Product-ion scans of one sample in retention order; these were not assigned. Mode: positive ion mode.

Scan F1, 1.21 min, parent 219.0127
WEAK [≤ 5 %]	89.9513 / 90.9447 / 96.9997 / 108.9626 / 122.9718 / 141.9871 / 143.9311 / 144.9722 / 145.9799 / 150.0038 / 152.9660 / 157.0117 / 161.1413 / 192.9670 / 219.0160
MEDIUM [5–25 %]	99.0049 / 134.9581 / 140.9982 / 158.9539
STRONG [25–60 %]	143.9843
VERY STRONG [> 60 %]	159.0080

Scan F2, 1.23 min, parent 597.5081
WEAK [≤ 5 %]	170.9554 / 282.9819 / 404.4923 / 433.9419 / 451.9584 / 454.0147 / 462.2961 / 471.5192 / 519.7372 / 519.9647 / 540.0126 / 545.9245 / 566.9500
MEDIUM [5–25 %]	136.9740 / 172.9952 / 175.9885 / 186.9884 / 247.9361 / 395.4849 / 451.5013 / 453.9503 / 498.4919 / 507.5016 / 519.4975 / 528.9985 / 537.4930 / 545.4874
VERY STRONG [> 60 %]	528.4962

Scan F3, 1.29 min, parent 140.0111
MEDIUM [5–25 %]	79.0221 / 80.9951 / 90.9799 / 101.9925 / 105.9676 / 106.9920 / 108.9707 / 110.0093 / 111.9547 / 111.9960 / 117.0059 / 118.9964 / 121.0299 / 122.9708 / 127.9881
STRONG [25–60 %]	78.9957 / 97.0066 / 124.9666
VERY STRONG [> 60 %]	99.0041

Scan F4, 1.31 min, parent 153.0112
MEDIUM [5–25 %]	72.9281 / 77.0177 / 78.9955 / 79.0192 / 88.9910 / 100.9135 / 104.9937 / 106.9790 / 108.9881 / 109.0169 / 110.0184 / 111.0174 / 114.0041 / 116.9697 / 117.9735 / 118.0152 / 120.9886 / 122.9690 / 125.9548 / 132.0116 / 139.0013 / 140.9791 / 141.0169 / 141.9771 / 150.9561
STRONG [25–60 %]	101.0132 / 123.0091
VERY STRONG [> 60 %]	97.0077

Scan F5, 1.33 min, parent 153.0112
WEAK [≤ 5 %]	85.0874 / 86.9712 / 92.0104 / 111.9974 / 116.9324 / 123.9785 / 124.9712 / 144.0283 / 150.9646
MEDIUM [5–25 %]	79.0216 / 88.9914 / 90.9724 / 100.0052 / 101.0130 / 104.9934 / 108.9910 / 109.0100 / 118.0178 / 122.9681 / 139.0019 / 141.9894
STRONG [25–60 %]	78.9961 / 110.0179 / 123.0080 / 140.9814 / 141.0189
VERY STRONG [> 60 %]	97.0087

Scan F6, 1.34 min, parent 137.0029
WEAK [≤ 5 %]	74.0096 / 79.0207 / 91.9659 / 95.0964 / 96.0524 / 96.9859 / 100.9850 / 101.9988 / 106.9995 / 108.9910 / 118.9461 / 120.0062 / 120.9607 / 122.9221 / 123.0688
MEDIUM [5–25 %]	77.9876 / 78.0124 / 86.0026 / 87.9979 / 93.9922 / 97.0087 / 100.0009 / 116.0009 / 125.0127
VERY STRONG [> 60 %]	86.9922 / 95.0100 / 96.0000 / 104.0146

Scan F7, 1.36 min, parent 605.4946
WEAK [≤ 5 %]	123.9922 / 145.9816 / 175.9867 / 249.9240 / 321.9252 / 433.9442 / 453.9639 / 472.9071 / 575.9830
MEDIUM [5–25 %]	137.9227 / 150.9499 / 155.9350 / 168.9594 / 172.9528 / 173.9461 / 188.9691 / 247.9370 / 256.9811 / 319.9376 / 489.4826 / 545.9933 / 546.4950 / 565.9616 / 566.4791 / 575.4918
STRONG [25–60 %]	152.9492
VERY STRONG [> 60 %]	170.9585 / 545.4915

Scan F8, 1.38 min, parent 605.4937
WEAK [≤ 5 %]	137.9132 / 172.9540 / 245.9403 / 321.9230 / 342.9291 / 454.9347 / 536.6981 / 546.9819 / 565.9682
MEDIUM [5–25 %]	168.9618 / 173.9450 / 188.9686 / 247.9315 / 250.9117 / 350.9722 / 453.9532 / 489.4785 / 536.4819 / 544.4894 / 544.9894 / 546.4886 / 566.4919 / 575.4946
STRONG [25–60 %]	152.9482 / 155.9354 / 545.9895
VERY STRONG [> 60 %]	170.9582 / 545.4913

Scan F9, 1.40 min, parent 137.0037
WEAK [≤ 5 %]	76.9960 / 86.0512 / 87.9303 / 100.0007 / 100.9819 / 101.9969 / 106.0085 / 108.0100 / 118.9475
MEDIUM [5–25 %]	74.0121 / 77.9889 / 87.9984 / 90.9502 / 97.0060 / 102.9569 / 116.0077 / 125.0118
STRONG [25–60 %]	86.0032 / 86.9925 / 96.0000 / 104.0149
VERY STRONG [> 60 %]	95.0092

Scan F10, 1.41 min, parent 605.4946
WEAK [≤ 5 %]	95.0110 / 150.9482 / 171.9572 / 250.9196 / 266.9318 / 321.9321 / 453.9534 / 527.5087 / 536.4781 / 536.7235 / 544.4982 / 566.9755
MEDIUM [5–25 %]	137.9209 / 153.9411 / 155.9345 / 168.9607 / 173.9453 / 188.9683 / 247.9311 / 545.9895 / 546.4938 / 565.9645 / 566.4909 / 575.4930 / 575.9974
STRONG [25–60 %]	152.9470
VERY STRONG [> 60 %]	170.9583 / 545.4897

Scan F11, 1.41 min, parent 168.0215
MEDIUM [5–25 %]	72.9344 / 78.0124 / 88.0099 / 90.9086 / 90.9492 / 91.9868 / 92.9888 / 96.0235 / 99.0116 / 108.1244 / 110.0028 / 112.0044 / 117.0196 / 118.0166 / 119.0153 / 120.9822 / 138.9941 / 139.0196 / 146.0076 / 152.0048 / 152.9654
STRONG [25–60 %]	109.0095
VERY STRONG [> 60 %]	100.0031 / 101.0050 / 101.9986 / 108.0173 / 111.0035 / 138.0191

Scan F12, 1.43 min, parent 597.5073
WEAK [≤ 5 %]	152.9810 / 404.4887 / 526.2100
MEDIUM [5–25 %]	136.9747 / 154.9839 / 155.9852 / 170.9598 / 172.9905 / 175.9559 / 185.9508 / 247.9420 / 304.9122 / 451.4938 / 451.9966 / 498.5017 / 507.5065 / 519.4913 / 519.9896 / 528.4264 / 529.4941 / 537.5043 / 538.0043 / 538.5041 / 545.4905 / 545.9641 / 565.9647
STRONG [25–60 %]	528.9955
VERY STRONG [> 60 %]	528.4999

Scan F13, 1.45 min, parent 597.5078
WEAK [≤ 5 %]	155.9199 / 155.9826 / 178.9784 / 395.4329 / 454.9395 / 519.5501 / 520.0179 / 529.9825 / 545.5038 / 565.9643 / 566.9534 / 577.4945
MEDIUM [5–25 %]	95.0128 / 154.9877 / 170.9600 / 172.9986 / 247.9328 / 277.9254 / 321.9349 / 451.5022 / 498.4973 / 507.5083 / 519.4887 / 528.9916 / 529.4908 / 537.5005 / 545.9620
VERY STRONG [> 60 %]	528.5001

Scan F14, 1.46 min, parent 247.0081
WEAK [≤ 5 %]	90.8898 / 96.9977 / 142.9783 / 144.0204 / 155.8921 / 157.0139 / 168.9709 / 171.9806 / 185.0060
MEDIUM [5–25 %]	90.9043 / 108.9149 / 125.0014 / 126.9246 / 140.9968 / 153.8941 / 160.0122 / 168.9192 / 168.9933 / 169.9952 / 173.9023 / 189.9158 / 204.9386
STRONG [25–60 %]	143.0114 / 143.9835 / 171.9059 / 186.9277
VERY STRONG [> 60 %]	159.0074 / 187.0023

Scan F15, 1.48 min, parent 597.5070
WEAK [≤ 5 %]	256.9720
MEDIUM [5–25 %]	95.0118 / 136.9644 / 152.9475 / 154.9863 / 155.9747 / 170.9597 / 215.9941 / 299.9083 / 424.4796 / 443.0049 / 480.9794 / 498.5007 / 498.7146 / 519.4919 / 528.7344 / 529.5059 / 535.9872 / 537.5068 / 538.0159 / 545.4958 / 565.9637 / 566.7246 / 566.9719 / 574.8304
STRONG [25–60 %]	507.4986 / 529.0038
VERY STRONG [> 60 %]	528.4984

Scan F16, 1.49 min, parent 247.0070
WEAK [≤ 5 %]	78.9964 / 87.8981 / 97.0051 / 138.0196 / 152.8845 / 153.9718 / 158.9716 / 169.9938 / 172.9118 / 187.9213
MEDIUM [5–25 %]	90.9036 / 108.9132 / 125.0003 / 125.9730 / 140.9956 / 153.8952 / 168.9917 / 169.9182 / 185.0067 / 189.9122 / 204.9360
STRONG [25–60 %]	143.0118 / 143.9831 / 168.9186 / 171.9063 / 186.9289 / 187.0022
VERY STRONG [> 60 %]	159.0070

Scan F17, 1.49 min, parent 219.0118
WEAK [≤ 5 %]	97.9671 / 99.9078 / 108.9568 / 108.9902 / 110.9817 / 125.9727 / 131.0699 / 142.9761 / 145.9793 / 150.9525 / 155.0659 / 173.0247 / 175.9413 / 176.9747 / 203.9897
MEDIUM [5–25 %]	72.9369 / 79.0190 / 97.0088 / 99.0023 / 119.9962 / 124.9640 / 140.9977 / 157.0081 / 158.9539 / 168.9664 / 219.0109
STRONG [25–60 %]	143.9827
VERY STRONG [> 60 %]	159.0087

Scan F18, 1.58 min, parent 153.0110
WEAK [≤ 5 %]	80.0219 / 100.9415 / 104.9830 / 114.9957 / 125.9571
MEDIUM [5–25 %]	79.0215 / 88.9600 / 88.9902 / 104.9991 / 106.9912 / 108.9904 / 110.0191 / 115.0176 / 118.0131 / 123.0094 / 123.9794 / 125.0057 / 127.0077 / 138.9995 / 140.9787 / 141.9845 / 142.9936 / 143.9672 / 150.9528
STRONG [25–60 %]	78.9966 / 101.0159 / 141.0172
VERY STRONG [> 60 %]	97.0078

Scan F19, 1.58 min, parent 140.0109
MEDIUM [5–25 %]	90.9833 / 92.9716 / 95.0328 / 100.0066 / 108.9691 / 108.9987 / 117.0148 / 120.9861 / 122.0256 / 122.9790 / 123.9779 / 125.0040 / 126.9815 / 127.9854
STRONG [25–60 %]	80.9911 / 106.9541 / 124.9635
VERY STRONG [> 60 %]	78.9965 / 97.0069 / 99.0029

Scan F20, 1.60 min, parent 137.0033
WEAK [≤ 5 %]	74.9757 / 76.9981 / 79.0221 / 86.0986 / 87.9973 / 95.0927 / 101.9995 / 102.9829 / 104.9904 / 106.9997 / 107.9707 / 108.0085 / 109.0246 / 112.0613 / 120.9608 / 123.9525
MEDIUM [5–25 %]	77.9684 / 77.9856 / 78.9904 / 86.0037 / 96.9987 / 102.9533 / 116.0036 / 118.9504
VERY STRONG [> 60 %]	86.9920 / 95.0092 / 95.9986 / 104.0147

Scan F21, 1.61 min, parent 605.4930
WEAK [≤ 5 %]	138.9532 / 173.9436 / 175.9899 / 190.9638 / 218.2313 / 250.9122 / 566.9538
MEDIUM [5–25 %]	95.0108 / 137.9242 / 153.9404 / 155.9334 / 168.9615 / 172.9518 / 188.9676 / 247.9339 / 317.9342 / 321.9325 / 489.4881 / 536.4801 / 545.9912 / 546.4907 / 565.9655 / 566.4821 / 575.4908 / 575.9968
STRONG [25–60 %]	152.9473
VERY STRONG [> 60 %]	170.9569 / 545.4890

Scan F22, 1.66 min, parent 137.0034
WEAK [≤ 5 %]	77.9247 / 79.0174 / 80.0106 / 97.0037 / 99.0068 / 102.8852 / 102.9536 / 107.0011 / 110.9916 / 120.9590 / 121.9451 / 123.9917 / 134.9787
MEDIUM [5–25 %]	75.8959 / 76.9986 / 77.9874 / 78.0158 / 86.0052 / 87.9283 / 87.9936 / 91.1093 / 107.9863 / 108.0098 / 116.0057
STRONG [25–60 %]	104.0141
VERY STRONG [> 60 %]	86.9910 / 95.0082 / 95.9987

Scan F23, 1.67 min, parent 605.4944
WEAK [≤ 5 %]	95.0081 / 246.9270 / 321.9331 / 433.9478 / 544.4952 / 555.5013 / 565.9230 / 566.4833 / 566.9580
MEDIUM [5–25 %]	137.9252 / 150.9492 / 153.9460 / 155.9361 / 168.9605 / 171.9595 / 173.9433 / 188.9682 / 247.9326 / 489.4795 / 536.4836 / 545.9896 / 546.4889 / 565.9728 / 575.4916 / 575.9894
STRONG [25–60 %]	152.9472
VERY STRONG [> 60 %]	170.9580 / 545.4870

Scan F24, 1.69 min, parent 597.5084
WEAK [≤ 5 %]	136.9702 / 170.9530 / 266.9286 / 320.9115 / 341.9360 / 441.9922 / 471.7145 / 540.0309
MEDIUM [5–25 %]	154.9889 / 172.9556 / 442.4904 / 451.4933 / 453.9407 / 460.5018 / 472.4794 / 498.4987 / 507.4821 / 519.9796 / 528.9911 / 529.4862 / 530.0063 / 537.4968 / 538.0042 / 545.4851 / 545.9538 / 565.9628
STRONG [25–60 %]	519.4930
VERY STRONG [> 60 %]	528.4978

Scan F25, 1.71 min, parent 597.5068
WEAK [≤ 5 %]	136.9763 / 170.0801 / 256.9599 / 362.9337 / 433.5056 / 516.5149 / 519.7200 / 545.4955 / 566.9450
MEDIUM [5–25 %]	95.0106 / 152.9469 / 154.9862 / 170.9517 / 172.9974 / 247.9366 / 321.9267 / 342.8978 / 451.4990 / 453.9597 / 519.9857 / 529.0013 / 529.4918 / 537.5035 / 545.9719 / 565.9645
STRONG [25–60 %]	507.4958 / 519.4914
VERY STRONG [> 60 %]	528.4977

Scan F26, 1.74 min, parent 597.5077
WEAK [≤ 5 %]	113.0989 / 150.9659 / 231.9163 / 247.9329 / 395.4810 / 451.4924 / 451.9480 / 530.4924
MEDIUM [5–25 %]	136.9761 / 154.9862 / 172.9964 / 188.9681 / 321.9284 / 352.1569 / 386.4683 / 442.4875 / 480.4863 / 498.4827 / 507.4991 / 520.0032 / 528.9986 / 537.4950 / 537.9941 / 545.4861 / 545.9667 / 565.9758
STRONG [25–60 %]	519.4951
VERY STRONG [> 60 %]	528.4955

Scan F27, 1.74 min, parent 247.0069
WEAK [≤ 5 %]	80.9929 / 83.9786 / 86.9542 / 108.9036 / 109.9670 / 117.9175 / 123.9933 / 134.0605 / 144.9341 / 145.9093 / 173.8998 / 185.0085 / 197.8801
MEDIUM [5–25 %]	90.9043 / 125.0017 / 125.9700 / 140.9972 / 153.8955 / 168.9893 / 189.9135 / 204.9385
STRONG [25–60 %]	143.9830 / 168.9192 / 171.9049
VERY STRONG [> 60 %]	143.0111 / 159.0078 / 186.9285 / 187.0028

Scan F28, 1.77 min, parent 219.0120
WEAK [≤ 5 %]	105.0367 / 116.0017 / 138.9933 / 141.9883 / 143.9068 / 146.9545 / 153.9226 / 162.9866 / 176.9708
MEDIUM [5–25 %]	97.0072 / 99.0084 / 119.9358 / 122.9841 / 125.9707 / 129.0048 / 142.9215 / 142.9760 / 143.9310 / 145.9837 / 160.9995 / 168.9474 / 170.9933 / 204.0911
STRONG [25–60 %]	140.9959 / 158.9555 / 219.0131
VERY STRONG [> 60 %]	143.9833 / 159.0081

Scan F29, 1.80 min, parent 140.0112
MEDIUM [5–25 %]	77.0593 / 79.0280 / 80.9786 / 80.9933 / 90.9598 / 101.0046 / 108.9865 / 109.9779 / 111.0022 / 115.0129 / 117.0120 / 119.0175 / 122.9350 / 122.9622 / 122.9867 / 123.9759 / 124.9856 / 125.9738 / 140.0090
VERY STRONG [> 60 %]	78.9961 / 88.9922 / 97.0061 / 99.0031 / 124.9638

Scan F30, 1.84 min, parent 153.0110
WEAK [≤ 5 %]	92.9765 / 100.0041 / 104.9767 / 106.9523 / 118.8510 / 119.0162 / 122.9912 / 135.9282
MEDIUM [5–25 %]	90.9810 / 98.0132 / 101.0135 / 104.9931 / 106.9747 / 108.9572 / 108.9867 / 110.0018 / 115.0198 / 118.0181 / 120.0303 / 122.9717 / 123.0099 / 141.0145 / 141.9863 / 142.9954
STRONG [25–60 %]	78.9958 / 110.0193 / 140.9797
VERY STRONG [> 60 %]	97.0075

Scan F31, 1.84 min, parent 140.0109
WEAK [≤ 5 %]	90.9887 / 110.9493 / 111.9728 / 113.0026 / 122.9675 / 127.9861 / 135.9583
MEDIUM [5–25 %]	76.9675 / 80.9920 / 86.9879 / 88.9926 / 96.9681 / 100.9948 / 101.9954 / 105.9898 / 106.9916 / 108.9913 / 110.0095 / 117.0134 / 119.0106 / 123.9756 / 125.9649
STRONG [25–60 %]	78.9946 / 97.0068 / 124.9637
VERY STRONG [> 60 %]	99.0038

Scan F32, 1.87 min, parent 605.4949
WEAK [≤ 5 %]	95.0079 / 123.9911 / 189.9684 / 337.9380 / 453.9589 / 489.4853 / 536.4783 / 545.4089 / 565.9594 / 566.9904 / 574.4989 / 575.4515
MEDIUM [5–25 %]	137.9229 / 155.9335 / 168.9621 / 188.9702 / 245.9351 / 247.9330 / 299.9291 / 527.4781 / 545.9915 / 546.4909 / 566.4929 / 575.4943 / 575.9939
STRONG [25–60 %]	152.9487
VERY STRONG [> 60 %]	170.9581 / 545.4886

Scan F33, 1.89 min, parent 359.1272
WEAK [≤ 5 %]	108.0757 / 111.0633 / 164.0335 / 176.0734 / 181.0615 / 203.0555 / 212.0746 / 228.0627 / 229.0778 / 238.0863 / 254.0692 / 267.0896 / 272.0894 / 285.1300 / 295.0969 / 296.0740 / 314.1279 / 342.1183
MEDIUM [5–25 %]	110.0610 / 190.0104 / 190.0562 / 256.0973 / 269.0968 / 312.1100 / 323.1000
STRONG [25–60 %]	313.1174 / 341.1122
VERY STRONG [> 60 %]	359.1234

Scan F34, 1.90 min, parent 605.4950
MEDIUM [5–25 %]	125.0970 / 133.1016 / 137.9235 / 153.9386 / 155.9347 / 157.0141 / 159.0079 / 172.9540 / 209.1552 / 217.0110 / 234.9867 / 265.0320 / 299.0994 / 329.1290 / 331.1259 / 349.1411 / 395.1656 / 431.9553 / 545.9459 / 545.9918 / 546.4940 / 565.9687 / 566.5006 / 575.9941
STRONG [25–60 %]	152.9490 / 188.9673
VERY STRONG [> 60 %]	170.9581 / 545.4924

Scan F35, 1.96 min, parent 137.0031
WEAK [≤ 5 %]	72.9903 / 74.0116 / 76.9959 / 78.1096 / 83.9865 / 86.8813 / 87.1013 / 88.9939 / 95.0609 / 98.9840 / 100.9881 / 101.9936 / 107.9851 / 109.9911
MEDIUM [5–25 %]	77.9883 / 86.0038 / 87.9961 / 96.9994 / 105.0131 / 113.0181 / 116.0067 / 125.0121
VERY STRONG [> 60 %]	86.9928 / 95.0087 / 95.9998 / 104.0142

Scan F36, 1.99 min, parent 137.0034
WEAK [≤ 5 %]	78.0121 / 87.9276 / 87.9924 / 95.9425 / 96.9815 / 99.9988 / 102.9520 / 104.9952 / 125.0133
MEDIUM [5–25 %]	78.9918 / 86.0031 / 97.0089 / 116.0044
STRONG [25–60 %]	77.9863 / 104.0147
VERY STRONG [> 60 %]	86.9929 / 95.0095 / 95.9995

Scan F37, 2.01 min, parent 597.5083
WEAK [≤ 5 %]	152.9487 / 166.0283 / 169.9691 / 170.9573 / 237.2886 / 245.9527 / 404.4985 / 498.7217 / 545.9488 / 565.9489
MEDIUM [5–25 %]	136.9759 / 150.9764 / 154.9834 / 172.9956 / 330.9960 / 395.4860 / 442.5010 / 451.4961 / 472.4991 / 498.5042 / 507.5042 / 519.9897 / 528.9960 / 529.4873 / 537.5049 / 537.9933
STRONG [25–60 %]	519.4880
VERY STRONG [> 60 %]	528.4978

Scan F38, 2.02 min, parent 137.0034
WEAK [≤ 5 %]	74.0110 / 74.9740 / 76.9882 / 78.9951 / 86.9263 / 87.0820 / 87.9712 / 99.0088 / 100.9817 / 101.9997 / 105.0061 / 108.0163 / 120.0346
MEDIUM [5–25 %]	77.9857 / 87.9965 / 97.0035 / 102.9517 / 116.0072 / 117.9959 / 125.0114
STRONG [25–60 %]	86.0024 / 86.9915 / 104.0145
VERY STRONG [> 60 %]	95.0091 / 95.9990

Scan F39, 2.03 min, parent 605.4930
WEAK [≤ 5 %]	151.0732 / 151.9453 / 170.9138 / 188.9412 / 246.9205 / 319.9372 / 489.4839 / 544.4886 / 544.9932 / 546.4808 / 566.9444
MEDIUM [5–25 %]	123.9900 / 137.9239 / 155.9365 / 168.9629 / 171.9598 / 188.9680 / 247.9338 / 250.9143 / 536.4894 / 545.9991 / 555.4867 / 565.9664 / 566.4724 / 575.4973
STRONG [25–60 %]	152.9475
VERY STRONG [> 60 %]	170.9581 / 545.4877

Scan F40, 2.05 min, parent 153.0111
WEAK [≤ 5 %]	83.9911 / 88.9927 / 91.0005 / 101.0694 / 106.9750 / 108.9580 / 109.0110 / 109.9662 / 124.9827 / 132.0144 / 142.9769
MEDIUM [5–25 %]	78.9962 / 90.9469 / 90.9804 / 104.9609 / 104.9956 / 108.9894 / 110.0189 / 118.0193 / 122.9689 / 123.0098 / 139.0004 / 140.9794 / 141.9863 / 143.9661
STRONG [25–60 %]	101.0144 / 141.0163
VERY STRONG [> 60 %]	97.0077

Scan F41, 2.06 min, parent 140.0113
WEAK [≤ 5 %]	76.9617 / 79.0182
MEDIUM [5–25 %]	77.0180 / 81.0178 / 87.9986 / 90.9899 / 97.9910 / 101.9951 / 104.0105 / 106.9539 / 108.9969 / 110.0043 / 115.0172 / 117.0143 / 118.0168 / 118.9897 / 119.0118 / 120.0287 / 120.9801 / 124.9649 / 125.9747 / 133.0014
STRONG [25–60 %]	78.9970
VERY STRONG [> 60 %]	97.0081 / 99.0048

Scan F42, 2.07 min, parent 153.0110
WEAK [≤ 5 %]	85.9140 / 114.0039 / 117.0184 / 117.9173 / 124.9904 / 125.9689 / 127.0027 / 138.9629 / 142.9921
MEDIUM [5–25 %]	79.0194 / 88.9933 / 90.9780 / 101.0151 / 104.9539 / 104.9942 / 106.9742 / 108.9891 / 109.0108 / 110.0198 / 118.0170 / 123.0090 / 123.9754 / 132.0140 / 138.9981 / 140.9810 / 141.0151
STRONG [25–60 %]	78.9959
VERY STRONG [> 60 %]	97.0080

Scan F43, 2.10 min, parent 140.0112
MEDIUM [5–25 %]	78.9587 / 79.0229 / 81.0154 / 88.9936 / 90.9481 / 93.9792 / 94.9742 / 104.9586 / 107.9587 / 108.9712 / 120.9830 / 121.9779 / 122.9706 / 125.9730 / 134.9624
STRONG [25–60 %]	78.9954 / 80.9912 / 99.0020 / 110.0096 / 117.0141
VERY STRONG [> 60 %]	97.0080 / 124.9650

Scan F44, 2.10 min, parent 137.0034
WEAK [≤ 5 %]	78.9896 / 85.8942 / 88.0001 / 88.0545 / 94.9879 / 95.0429 / 100.0044 / 100.9857 / 103.9950 / 105.0438 / 108.9780 / 108.9914 / 109.9902 / 118.9456 / 126.0079
MEDIUM [5–25 %]	77.9864 / 96.9938 / 116.0071 / 125.0082
STRONG [25–60 %]	86.0024 / 95.9983 / 104.0151
VERY STRONG [> 60 %]	86.9919 / 95.0092

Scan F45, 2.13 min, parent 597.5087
WEAK [≤ 5 %]	170.9546 / 172.9957 / 213.1280 / 223.9023 / 274.9792 / 433.9470 / 442.5009 / 454.9397 / 481.4913 / 507.9996 / 528.7367 / 530.2799 / 537.5059 / 545.9184 / 545.9476
MEDIUM [5–25 %]	136.9752 / 154.9860 / 321.9288 / 453.9453 / 498.4966 / 498.9997 / 507.5061 / 519.4942 / 529.0023 / 529.5025 / 537.9908 / 545.4910
VERY STRONG [> 60 %]	528.4996

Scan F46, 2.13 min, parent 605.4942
MEDIUM [5–25 %]	95.0089 / 137.9240 / 150.9532 / 168.9646 / 169.9680 / 171.9550 / 173.9436 / 185.9474 / 232.9195 / 247.9340 / 321.9218 / 482.7424 / 536.4915 / 544.4916 / 544.9917 / 545.9492 / 546.4919 / 565.9568 / 566.4748 / 566.9488 / 575.4905 / 576.4945
STRONG [25–60 %]	152.9485 / 155.9334 / 188.9680 / 545.9928
VERY STRONG [> 60 %]	170.9576 / 545.4925

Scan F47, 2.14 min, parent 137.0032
WEAK [≤ 5 %]	74.0109 / 74.9731 / 76.9967 / 88.9985 / 99.0063 / 102.9534 / 108.0086 / 118.9769
MEDIUM [5–25 %]	77.9872 / 87.9942 / 97.0042 / 116.0054 / 125.0107
STRONG [25–60 %]	86.0029 / 86.9922 / 104.0148
VERY STRONG [> 60 %]	95.0093 / 95.9985

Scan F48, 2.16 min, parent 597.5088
WEAK [≤ 5 %]	136.9713 / 175.9878 / 221.0165 / 254.9809 / 321.9232 / 413.9166 / 433.8030 / 442.4333 / 500.5024 / 519.6848 / 538.0177 / 545.4961
MEDIUM [5–25 %]	137.9795 / 154.9856 / 170.9548 / 172.9937 / 395.4806 / 453.9508 / 498.4981 / 507.5002 / 519.4896 / 528.7551 / 528.9990 / 529.4999 / 537.5007 / 545.9468 / 565.9594
VERY STRONG [> 60 %]	528.4988

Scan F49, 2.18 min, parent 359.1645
WEAK [≤ 5 %]	168.0779 / 204.1009 / 211.0103 / 226.0871 / 228.1018 / 229.1106 / 245.1359 / 258.0383 / 270.1100 / 273.1014 / 274.1075 / 283.1089 / 288.1780
MEDIUM [5–25 %]	212.1070 / 213.1190 / 242.1167 / 243.1157 / 244.1340 / 256.1028 / 287.1696 / 288.1248 / 317.1188 / 359.1606
VERY STRONG [> 60 %]	316.1184

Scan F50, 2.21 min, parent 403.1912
WEAK [≤ 5 %]	134.9791 / 242.1272 / 254.1177 / 256.1290 / 257.1357 / 301.1248 / 329.1501 / 368.1753 / 385.1490
MEDIUM [5–25 %]	160.0775 / 188.9702 / 243.1201 / 255.1227 / 284.1297 / 294.1372 / 296.1310 / 297.1328 / 326.1620 / 327.1760 / 328.1618 / 342.1563 / 343.1661 / 371.1627 / 372.1700 / 385.1778 / 387.1862
STRONG [25–60 %]	403.1877
VERY STRONG [> 60 %]	386.1860

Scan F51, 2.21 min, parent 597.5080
WEAK [≤ 5 %]	136.9687 / 172.9952 / 175.9855 / 245.9400 / 256.9697 / 368.9734 / 386.9666 / 442.4834 / 502.1606 / 520.0804 / 528.7444 / 534.9427 / 546.4964
MEDIUM [5–25 %]	154.9857 / 387.1884 / 433.9482 / 451.4936 / 453.9453 / 498.4950 / 507.5099 / 508.0011 / 519.6931 / 537.5063 / 544.7267 / 565.9718
STRONG [25–60 %]	519.4951 / 529.0023
VERY STRONG [> 60 %]	528.4989

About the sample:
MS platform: Maxis II HD Bruker q-TOF
Sample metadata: run type: standard
Title: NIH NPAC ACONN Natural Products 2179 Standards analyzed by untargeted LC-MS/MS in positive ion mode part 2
